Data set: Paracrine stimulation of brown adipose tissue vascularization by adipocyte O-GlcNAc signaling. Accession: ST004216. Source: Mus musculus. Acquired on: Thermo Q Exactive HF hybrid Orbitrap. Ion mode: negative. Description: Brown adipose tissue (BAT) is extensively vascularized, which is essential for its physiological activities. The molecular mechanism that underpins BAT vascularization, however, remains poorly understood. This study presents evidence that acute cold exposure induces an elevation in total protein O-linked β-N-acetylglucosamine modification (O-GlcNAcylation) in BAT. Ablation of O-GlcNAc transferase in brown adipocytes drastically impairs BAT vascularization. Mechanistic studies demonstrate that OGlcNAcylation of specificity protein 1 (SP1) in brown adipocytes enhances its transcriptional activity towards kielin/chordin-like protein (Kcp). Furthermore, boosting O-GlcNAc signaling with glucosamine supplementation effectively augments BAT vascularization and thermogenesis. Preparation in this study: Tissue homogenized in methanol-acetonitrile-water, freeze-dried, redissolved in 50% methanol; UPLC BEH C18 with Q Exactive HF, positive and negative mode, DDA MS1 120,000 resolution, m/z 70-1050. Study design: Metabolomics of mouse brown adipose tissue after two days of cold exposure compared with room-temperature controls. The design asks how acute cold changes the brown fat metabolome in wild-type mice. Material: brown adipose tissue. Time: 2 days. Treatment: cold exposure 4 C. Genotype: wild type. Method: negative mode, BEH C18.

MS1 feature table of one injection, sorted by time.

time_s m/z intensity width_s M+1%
600 204.9731 3.3e5 5 -
600 451.2828 2.9e5 3 -
600 747.5174 2.5e5 3 -
600 479.0064 2.4e5 3 -
600 119.8262 2.3e5 2 -
600 379.1580 2.0e5 4 -
600 365.2366 1.7e5 3 -
600 277.9530 1.6e5 3 -
600 280.5216 1.4e5 3 -
600 208.2474 1.3e5 4 -
600 437.2673 1.3e5 3 -
600 477.5870 2.5e5 2 -
600 282.2404 2.5e5 3 -
600 302.9850 2.2e5 4 -
600 614.2704 2.0e5 4 -
600 531.3084 1.9e5 3 -
600 788.5262 1.8e5 12 -
600 280.8429 1.8e5 3 -
600 367.2851 1.5e5 6 -
600 70.3111 1.1e5 3 -
600 379.2696 1.1e5 3 -
600 277.9553 9.5e4 3 -
600 125.0010 9.4e4 5 -
600 395.2624 8.4e4 7 -
601 315.2092 2.4e5 3 -
601 537.3188 2.0e5 2 -
601 461.2668 1.8e5 3 -
601 206.9701 1.5e5 5 -
601 375.2305 1.3e5 2 -
601 581.4544 1.3e5 3 -
601 742.5406 1.2e5 10 -
601 295.2272 1.1e5 6 -
601 183.0099 1.0e5 2 -
601 338.1970 9.1e4 10 -
601 229.1445 8.1e4 7 -
601 317.2067 6.6e4 3 -
601 81.2975 6.4e4 3 -
601 773.5365 6.3e4 4 -
601 130.9443 5.8e4 28 -
601 129.0558 5.1e4 14 -
601 149.8321 3.3e5 2 -
601 509.3673 2.5e5 3 -
601 492.3089 2.2e5 3 -
601 421.2262 2.1e5 4 31
601 293.1793 2.0e5 3 -
601 380.3172 1.8e5 2 -
601 291.2330 1.6e5 5 -
601 116.0717 9.5e4 203 -
602 100.9336 3.5e5 26 -
602 344.2804 2.8e5 2 -
602 469.3722 2.1e5 2 -
602 459.2933 1.4e5 5 29
602 415.2077 1.4e5 5 -
602 870.5510 1.1e5 9 -
602 327.2901 7.1e4 2 -
602 334.2519 6.7e4 2 -
602 522.3192 1.6e5 4 -
602 271.2277 4.6e4 6 -
602 477.2979 3.8e4 2 -
602 407.1876 3.7e4 4 -
602 215.1288 3.6e4 21 -
602 157.0871 2.9e4 67 -
602 481.3314 2.6e4 4 -
603 421.2723 2.0e5 3 -
603 368.3169 1.0e5 2 -
603 447.3072 7.7e4 2 -
603 371.2202 6.9e4 3 -
603 227.2016 5.2e4 8 -
603 187.0976 4.8e4 172 -
603 497.3955 3.2e4 3 -
603 114.0560 2.8e4 13 -
603 395.2202 2.2e4 6 -
604 416.2838 1.0e5 3 -
604 559.3426 3.3e4 3 -
604 328.8434 2.9e4 6 -
604 143.0714 2.5e4 10 -
604 173.1183 2.5e4 14 -
604 277.1226 2.2e4 2 -
604 513.3357 1.8e4 4 -
604 189.0769 1.7e4 14 -
604 168.9489 1.6e4 2 -
604 82.3136 3.0e5 2 -
604 365.2251 1.3e5 2 -
604 465.2231 1.2e5 2 -
604 82.3143 9.2e4 2 -
604 82.5644 6.9e4 2 -
604 625.3370 5.5e4 4 -
604 367.2221 5.4e4 2 -
604 469.3102 3.8e4 3 -
604 414.2261 3.6e4 6 -
604 464.3144 2.6e4 4 -
604 313.2206 2.4e4 2 -
604 341.2484 2.3e4 2 -
604 533.2100 2.3e4 5 -
604 323.2590 2.3e4 3 -
604 147.0300 2.2e4 14 -
604 311.2225 1.9e4 13 -
604 384.3119 1.7e4 2 -
604 201.1496 1.5e4 12 -
604 279.3178 1.3e4 4 -
605 109.0726 2.0e5 3 -
605 572.2583 1.4e5 4 35
605 640.2468 6.9e4 3 -
605 168.9894 6.2e4 169 -
605 109.0738 5.6e4 3 -
605 109.3234 4.5e4 2 -
605 494.2416 4.0e4 3 -
605 508.3037 3.9e4 2 -
605 313.2384 3.7e4 4 -
605 142.0510 3.6e4 83 -
605 209.0666 3.1e4 53 -
605 305.0820 2.3e4 13 -
605 212.9792 2.2e4 13 -
605 196.0380 2.0e4 2 -
605 592.3619 2.3e5 3 26
605 335.2200 6.1e4 4 -
605 521.2601 4.6e4 3 24
605 468.3089 3.8e4 2 -
605 447.2960 3.3e4 3 -
605 660.3504 2.3e4 4 -
605 159.0664 2.3e4 9 -
605 435.6652 1.4e4 3 -
606 449.3121 1.5e5 10 -
606 537.3188 9.8e4 3 25
606 423.2879 4.3e4 3 -
606 622.3355 3.4e4 3 -
606 550.3136 2.0e4 3 -
607 370.2962 3.3e5 3 20
607 375.2751 2.9e5 3 19
607 504.3089 1.7e5 4 31
607 129.9759 6.2e4 7 -
607 403.2641 4.0e4 4 -
607 364.2106 3.8e4 3 -
607 157.0119 3.3e4 5 -
607 534.2804 2.3e4 3 -
607 439.2829 2.2e4 4 -
607 146.9660 2.0e4 5 -
607 288.9527 2.0e4 5 -
607 360.2673 9.6e4 3 -
607 317.2486 9.3e4 5 23
607 419.3012 6.0e4 5 -
607 102.9568 5.5e4 14 -
607 447.2877 3.5e4 3 -
607 362.2643 2.8e4 2 -
608 526.3504 2.4e5 3 29
608 394.3323 6.1e4 3 -
608 550.3502 3.7e4 3 -
608 144.9648 3.6e4 148 -
608 594.3390 3.3e4 4 -
608 341.3057 2.8e4 4 -
608 90.0277 2.6e4 15 -
608 153.0194 1.4e4 12 -
608 427.2871 1.4e4 5 -
609 165.9791 2.3e5 10 7
609 305.6082 8.7e4 2 -
609 390.2258 4.0e4 3 -
609 342.2474 3.7e4 2 -
609 313.0780 2.3e4 3 -
609 393.2676 2.0e4 2 -
609 183.1027 1.9e4 13 -
609 368.2886 1.9e4 6 -
609 133.0507 1.6e4 4 -
609 249.1493 1.5e4 6 -
609 309.1524 1.5e4 4 -
609 530.2854 2.5e5 3 25
609 441.2232 2.1e5 3 26
609 341.2249 1.5e5 2 -
609 611.5059 1.5e5 2 48
609 76.3142 1.4e5 2 -
609 351.2538 1.2e5 2 -
609 774.5472 1.2e5 16 -
609 438.2988 1.1e5 3 -
609 637.5241 1.0e5 3 51
609 304.8865 1.0e5 2 31
609 76.5643 9.7e4 2 -
609 633.4874 8.9e4 2 51
609 115.5766 8.2e4 3 -
609 206.9702 8.0e4 7 -
609 509.2100 6.5e4 3 -
609 767.5461 6.4e4 13 35
609 353.2155 5.7e4 7 -
609 117.0194 5.2e4 4 -
609 598.2739 4.6e4 4 -
609 405.1736 4.5e4 2 -
609 236.1053 4.4e4 15 -
609 220.9873 3.5e4 6 -
609 577.1981 3.5e4 2 -
609 158.0823 3.3e4 27 -
609 76.5650 3.0e4 2 -
609 115.5779 2.6e4 2 -
609 115.0401 2.6e4 14 -
609 666.2621 2.5e4 2 -
609 185.1183 2.1e4 13 -
609 99.0086 2.1e4 9 -
609 790.5406 2.0e4 6 -
609 169.0871 1.9e4 13 -
609 776.5527 1.8e4 6 -
609 409.2782 1.7e4 9 -
609 145.0871 1.7e4 13 -
609 141.0194 1.7e4 10 -
